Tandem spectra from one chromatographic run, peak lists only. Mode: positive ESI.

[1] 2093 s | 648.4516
<peaks>
> 648.451; 120
> 431.288; 168
> 430.284; 569
> 429.272; 469
> 428.269; 813
> 224.118; 133
> 221.180; 110
> 220.177; 1772
> 219.174; 10000
> 213.121; 201
> 212.118; 1515
> 203.142; 123
</peaks>

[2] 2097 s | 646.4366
<peaks>
> 646.436; 2323
> 430.284; 1024
> 429.272; 1313
> 428.269; 4092
> 224.118; 105
> 220.177; 931
> 219.174; 10000
> 212.118; 902
> 203.143; 186
</peaks>

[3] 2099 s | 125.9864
<peaks>
> 124.039; 341
> 109.101; 425
> 102.971; 635
> 92.019; 471
> 90.020; 2991
> 88.022; 336
> 84.960; 10000
> 84.010; 436
> 83.050; 284
> 83.013; 1350
> 81.070; 276
> 81.015; 7383
> 74.008; 397
> 72.010; 2402
> 69.071; 360
> 64.955; 327
> 60.958; 2720
> 56.965; 310
</peaks>

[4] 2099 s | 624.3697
<peaks>
> 407.205; 396
> 406.204; 1216
> 314.147; 721
> 313.144; 2632
> 288.149; 627
> 220.177; 1461
> 219.196; 250
> 219.174; 10000
> 219.152; 208
> 213.121; 346
> 212.118; 3997
> 203.143; 264
> 195.092; 221
> 133.101; 252
> 131.085; 194
> 109.101; 222
> 95.086; 377
> 67.055; 213
</peaks>

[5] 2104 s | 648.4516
<peaks>
> 648.447; 118
> 431.288; 190
> 430.284; 602
> 429.272; 471
> 428.269; 784
> 224.118; 113
> 220.177; 1862
> 219.174; 10000
> 213.121; 177
> 212.118; 1559
</peaks>

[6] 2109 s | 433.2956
<peaks>
> 431.287; 660
> 222.183; 131
> 221.180; 1688
> 220.177; 10000
> 219.174; 7925
> 214.124; 768
> 213.121; 5811
> 212.118; 5557
> 204.146; 173
> 203.143; 152
> 119.060; 153
> 94.065; 197
</peaks>

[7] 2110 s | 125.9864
<peaks>
> 124.039; 249
> 109.101; 373
> 102.971; 710
> 92.018; 373
> 90.020; 2468
> 88.023; 247
> 84.960; 10000
> 84.010; 379
> 83.050; 219
> 83.013; 1212
> 81.070; 343
> 81.015; 7031
> 74.008; 298
> 72.010; 1884
> 67.935; 221
> 64.955; 353
> 60.958; 2263
> 56.965; 332
</peaks>

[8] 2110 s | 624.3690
<peaks>
> 430.287; 217
> 407.206; 381
> 406.203; 1215
> 314.147; 695
> 313.144; 2373
> 288.149; 448
> 220.178; 1672
> 219.174; 10000
> 213.121; 583
> 212.118; 4082
> 203.142; 223
> 145.101; 237
> 121.101; 203
> 109.101; 212
> 95.086; 488
> 81.070; 271
> 67.055; 287
> 60.045; 251
</peaks>

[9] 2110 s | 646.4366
<peaks>
> 646.436; 2152
> 430.284; 1375
> 429.272; 1151
> 428.269; 3762
> 224.118; 114
> 220.177; 837
> 219.174; 10000
> 212.118; 1138
> 203.143; 202
> 195.091; 104
> 190.122; 160
</peaks>

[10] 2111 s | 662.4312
<peaks>
> 644.421; 278
> 495.265; 908
> 445.266; 674
> 444.263; 2129
> 439.201; 516
> 351.205; 311
> 251.128; 694
> 250.180; 471
> 234.156; 782
> 233.153; 4490
> 220.177; 1008
> 219.174; 10000
> 212.118; 1512
> 203.143; 265
> 106.065; 264
> 93.070; 287
> 89.060; 399
> 81.070; 263
</peaks>

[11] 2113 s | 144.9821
<peaks>
> 144.982; 312
> 123.964; 686
> 122.019; 681
> 121.966; 4644
> 120.024; 165
> 103.956; 657
> 100.112; 194
> 90.020; 274
> 88.024; 3628
> 86.026; 193
> 81.015; 595
> 80.016; 174
> 79.018; 10000
> 73.029; 321
> 70.013; 3118
> 62.930; 819
> 61.008; 214
> 56.965; 1350
</peaks>

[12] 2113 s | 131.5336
<peaks>
> 118.967; 206
> 117.960; 1006
> 116.972; 435
> 115.964; 2512
> 113.964; 380
> 111.020; 363
> 101.012; 255
> 100.014; 329
> 98.007; 1550
> 97.010; 3577
> 95.012; 183
> 90.001; 164
> 89.002; 4419
> 88.005; 10000
> 87.004; 904
> 79.997; 280
> 78.999; 660
> 77.999; 173
</peaks>

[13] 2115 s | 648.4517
<peaks>
> 648.450; 118
> 431.287; 243
> 430.284; 732
> 429.273; 354
> 428.269; 603
> 224.117; 142
> 220.177; 1702
> 219.174; 10000
> 213.121; 254
> 212.118; 1863
> 203.143; 111
</peaks>

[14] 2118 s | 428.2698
<peaks>
> 428.268; 830
> 234.184; 121
> 219.174; 10000
> 212.118; 8760
</peaks>

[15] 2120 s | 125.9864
<peaks>
> 124.039; 300
> 109.101; 296
> 102.971; 787
> 92.019; 375
> 90.020; 2573
> 84.960; 10000
> 84.010; 539
> 83.930; 274
> 83.050; 285
> 83.013; 1110
> 81.070; 447
> 81.015; 7236
> 74.008; 266
> 72.010; 2008
> 69.071; 270
> 64.955; 312
> 60.958; 2321
> 56.965; 339
</peaks>

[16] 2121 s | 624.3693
<peaks>
> 430.284; 202
> 407.205; 346
> 406.202; 1085
> 314.147; 569
> 313.144; 2336
> 288.148; 654
> 220.178; 1575
> 219.196; 252
> 219.174; 10000
> 219.152; 253
> 213.121; 433
> 212.118; 3701
> 203.143; 248
> 133.102; 241
> 109.101; 296
> 95.086; 365
> 81.071; 186
> 67.055; 191
</peaks>

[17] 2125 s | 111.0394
<peaks>
> 109.101; 256
> 100.011; 501
> 98.008; 1975
> 97.010; 4729
> 96.010; 555
> 89.002; 3950
> 88.005; 10000
> 87.004; 5337
> 83.086; 194
> 79.018; 220
> 78.999; 536
> 77.999; 770
> 72.938; 210
> 71.061; 1594
> 69.070; 408
> 67.990; 170
> 67.055; 264
> 55.055; 215
</peaks>

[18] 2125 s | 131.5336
<peaks>
> 118.967; 193
> 117.960; 1040
> 116.972; 462
> 115.964; 2522
> 113.964; 412
> 111.020; 355
> 101.012; 241
> 100.014; 339
> 98.008; 1626
> 97.010; 3728
> 95.012; 196
> 90.001; 178
> 89.002; 4187
> 88.005; 10000
> 87.004; 837
> 79.997; 233
> 78.999; 576
> 77.999; 193
</peaks>

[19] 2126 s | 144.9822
<peaks>
> 144.982; 336
> 123.964; 623
> 122.019; 653
> 121.966; 4382
> 103.956; 646
> 100.112; 173
> 91.028; 197
> 90.020; 256
> 88.024; 3733
> 86.026; 250
> 81.015; 604
> 79.018; 10000
> 73.029; 291
> 72.010; 203
> 70.013; 3081
> 62.930; 679
> 61.008; 289
> 56.965; 1377
</peaks>

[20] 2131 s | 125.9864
<peaks>
> 124.039; 271
> 109.101; 295
> 102.970; 686
> 92.018; 466
> 90.020; 2615
> 84.960; 10000
> 84.010; 391
> 83.050; 270
> 83.013; 1302
> 81.070; 402
> 81.015; 8076
> 74.008; 396
> 72.010; 2534
> 69.070; 289
> 64.955; 396
> 60.958; 2502
> 56.966; 269
> 55.055; 269
</peaks>

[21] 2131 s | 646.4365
<peaks>
> 646.435; 1538
> 430.284; 1888
> 429.272; 726
> 428.269; 2386
> 246.185; 105
> 224.118; 170
> 220.177; 474
> 219.174; 10000
> 212.118; 1566
> 203.143; 186
> 190.122; 232
</peaks>

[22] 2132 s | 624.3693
<peaks>
> 430.285; 251
> 407.206; 320
> 406.203; 1207
> 314.147; 597
> 313.144; 2063
> 288.149; 449
> 220.177; 1427
> 219.196; 204
> 219.174; 10000
> 213.121; 346
> 212.118; 4006
> 133.101; 251
> 109.101; 208
> 105.070; 420
> 95.086; 295
> 81.070; 503
> 69.070; 186
> 60.045; 221
</peaks>

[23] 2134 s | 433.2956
<peaks>
> 431.288; 649
> 222.183; 122
> 221.180; 1801
> 220.177; 10000
> 219.174; 7910
> 214.124; 773
> 213.121; 5688
> 212.118; 5522
> 204.146; 174
> 203.143; 156
> 119.060; 187
> 94.065; 200
</peaks>

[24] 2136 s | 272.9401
<peaks>
> 272.940; 456
> 271.318; 10000
> 259.972; 753
> 250.926; 742
> 249.923; 8257
> 248.929; 1025
> 247.925; 4883
> 241.961; 4148
> 231.913; 400
> 223.951; 1477
> 220.177; 1049
> 219.174; 6938
> 209.974; 405
> 204.968; 468
> 186.958; 844
> 185.071; 538
> 183.077; 861
> 88.022; 1617
</peaks>

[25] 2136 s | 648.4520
<peaks>
> 648.452; 113
> 431.288; 224
> 430.284; 815
> 429.273; 205
> 428.269; 321
> 224.118; 134
> 220.177; 1561
> 219.174; 10000
> 213.121; 243
> 212.118; 1920
</peaks>

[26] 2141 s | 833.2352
<peaks>
> 489.110; 162
> 450.080; 2233
> 449.085; 2354
> 448.082; 10000
> 299.106; 206
> 270.941; 364
> 249.923; 1091
> 248.928; 506
> 247.925; 6484
> 229.914; 306
> 220.177; 998
> 219.174; 7734
</peaks>

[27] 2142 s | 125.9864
<peaks>
> 124.039; 321
> 109.101; 331
> 102.971; 616
> 92.018; 424
> 90.020; 2871
> 84.960; 10000
> 84.010; 463
> 83.013; 1024
> 81.070; 320
> 81.015; 6396
> 74.008; 292
> 72.010; 1554
> 69.070; 256
> 67.935; 222
> 64.955; 276
> 60.958; 2035
> 56.966; 292
> 55.055; 231
</peaks>

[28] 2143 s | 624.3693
<peaks>
> 407.203; 360
> 406.202; 1221
> 314.147; 630
> 313.144; 2512
> 291.195; 250
> 288.148; 682
> 220.178; 1761
> 219.196; 254
> 219.174; 10000
> 219.152; 278
> 213.121; 616
> 212.118; 4126
> 203.142; 275
> 121.101; 266
> 109.101; 273
> 105.070; 328
> 95.086; 261
> 81.070; 429
</peaks>

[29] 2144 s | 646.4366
<peaks>
> 646.436; 1281
> 430.284; 1915
> 429.272; 600
> 428.269; 2007
> 224.118; 168
> 220.177; 398
> 219.174; 10000
> 212.118; 1678
> 203.143; 144
> 190.122; 142
</peaks>

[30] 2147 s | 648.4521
<peaks>
> 648.452; 117
> 431.287; 233
> 430.284; 706
> 429.273; 143
> 428.269; 272
> 224.118; 147
> 220.177; 1566
> 219.174; 10000
> 213.121; 217
> 212.118; 1898
> 203.143; 105
</peaks>

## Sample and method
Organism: Nelumbo nucifera
MS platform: Q Exactive
Study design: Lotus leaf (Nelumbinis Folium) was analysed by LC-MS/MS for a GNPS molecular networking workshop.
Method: Q Exactive
Material: leaf
Title: Workshop molecular network
Tags: Lotus leaf (Nelumbinis Folium), GNPS
Repository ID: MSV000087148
